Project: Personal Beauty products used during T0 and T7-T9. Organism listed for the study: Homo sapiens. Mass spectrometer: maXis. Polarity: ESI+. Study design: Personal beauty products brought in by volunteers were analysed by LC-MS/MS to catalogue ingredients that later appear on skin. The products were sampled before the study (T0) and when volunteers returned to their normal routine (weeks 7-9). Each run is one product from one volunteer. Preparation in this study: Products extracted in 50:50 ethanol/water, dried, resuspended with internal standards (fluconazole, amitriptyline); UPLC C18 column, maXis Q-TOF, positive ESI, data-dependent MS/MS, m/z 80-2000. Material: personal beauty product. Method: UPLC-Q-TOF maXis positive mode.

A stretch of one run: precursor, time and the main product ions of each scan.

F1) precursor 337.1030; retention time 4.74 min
ion 83.0175: 29
ion 125.0270: 23
ion 168.0091: 21
ion 198.9496: 14
ion 199.2021: 22
ion 227.0581: 23
ion 253.9410: 26
ion 277.0180: 28
ion 277.1636: 7
ion 277.2199: 15
ion 287.1682: 31
ion 290.9097: 26
ion 293.1553: 18
ion 295.0373: 23
ion 296.2268: 10
ion 316.1819: 29
ion 319.2876: 34
ion 320.2852: 20
ion 337.1059: 100

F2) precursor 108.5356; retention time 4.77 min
ion 98.0210: 53
ion 98.5104: 100

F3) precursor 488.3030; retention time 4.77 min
ion 124.0774: 51
ion 132.1022: 36
ion 157.0815: 47
ion 188.1067: 56
ion 195.1655: 34
ion 219.1755: 100
ion 220.0877: 53
ion 221.1359: 45
ion 230.1813: 32
ion 270.1309: 97
ion 270.9894: 30
ion 272.9369: 32
ion 303.7433: 56
ion 337.1378: 42
ion 351.1813: 51
ion 384.1931: 39
ion 389.0559: 38
ion 390.4649: 14
ion 398.1628: 40
ion 401.2431: 52
ion 403.8996: 31
ion 416.7251: 23
ion 429.0302: 44
ion 440.2244: 36
ion 448.9474: 19
ion 458.4113: 26
ion 461.9125: 17
ion 469.6870: 5

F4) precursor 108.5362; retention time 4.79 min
ion 87.0040: 100
ion 95.0093: 35
ion 99.9196: 50
ion 100.0667: 80
ion 104.8700: 35

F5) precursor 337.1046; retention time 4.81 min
ion 140.9984: 37
ion 164.0259: 54
ion 259.0797: 48
ion 294.0511: 65
ion 298.0703: 40
ion 300.0506: 53
ion 319.2718: 32
ion 319.3002: 48
ion 331.2067: 34
ion 337.1006: 100

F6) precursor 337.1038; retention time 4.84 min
ion 101.0555: 13
ion 127.9987: 21
ion 140.9914: 29
ion 157.0740: 20
ion 177.0512: 25
ion 193.1681: 24
ion 239.1342: 21
ion 254.0930: 23
ion 259.0959: 14
ion 261.0451: 19
ion 275.1476: 26
ion 277.1371: 11
ion 279.0235: 25
ion 284.0838: 30
ion 285.7247: 32
ion 285.8256: 5
ion 293.7888: 12
ion 294.2455: 11
ion 294.6754: 7
ion 294.7334: 19
ion 294.9621: 15
ion 295.0372: 8
ion 313.1315: 19
ion 316.1465: 18
ion 319.2790: 43
ion 337.1025: 100

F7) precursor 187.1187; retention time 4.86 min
ion 100.0866: 50
ion 105.0737: 35
ion 115.9591: 28
ion 121.0271: 39
ion 140.9961: 30
ion 159.0008: 45
ion 164.1100: 40
ion 187.1181: 100

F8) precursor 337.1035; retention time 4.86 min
ion 80.9457: 24
ion 98.0091: 35
ion 98.0741: 14
ion 151.0955: 30
ion 157.0889: 27
ion 170.0899: 35
ion 186.9958: 7
ion 229.1147: 34
ion 243.0482: 28
ion 252.9535: 25
ion 268.1073: 8
ion 275.1516: 39
ion 290.2082: 3
ion 296.1754: 22
ion 301.1019: 23
ion 304.0760: 21
ion 310.1589: 19
ion 314.7800: 13
ion 315.1787: 6
ion 316.1076: 13
ion 318.0015: 19
ion 319.2826: 19
ion 337.1029: 100

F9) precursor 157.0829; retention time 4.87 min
ion 121.0293: 23
ion 127.0558: 8
ion 143.0692: 27
ion 147.0607: 39
ion 147.0872: 6
ion 157.0835: 100

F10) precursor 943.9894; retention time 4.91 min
ion 129.0536: 40
ion 286.8651: 4
ion 395.7941: 39
ion 434.8518: 26
ion 438.1122: 36
ion 450.9885: 34
ion 491.0095: 20
ion 507.0858: 27
ion 518.1674: 16
ion 524.2082: 26
ion 568.8008: 14
ion 569.1660: 19
ion 622.0917: 25
ion 637.7989: 33
ion 648.7808: 24
ion 665.9835: 22
ion 693.0283: 36
ion 717.2797: 19
ion 738.7784: 23
ion 751.7766: 26
ion 771.5333: 26
ion 778.2627: 19
ion 794.8833: 39
ion 857.1979: 34
ion 868.6617: 9
ion 885.9144: 30
ion 889.8003: 33
ion 892.1324: 14
ion 939.6467: 19
ion 943.9930: 100

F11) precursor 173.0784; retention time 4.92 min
ion 81.0674: 46
ion 109.1018: 31
ion 113.1378: 40
ion 139.0741: 45
ion 140.9938: 45
ion 149.9388: 66
ion 151.0216: 29
ion 173.0809: 100

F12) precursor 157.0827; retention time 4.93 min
ion 95.9769: 21
ion 114.0936: 19
ion 116.0020: 22
ion 116.1048: 31
ion 140.9632: 28
ion 157.0817: 100
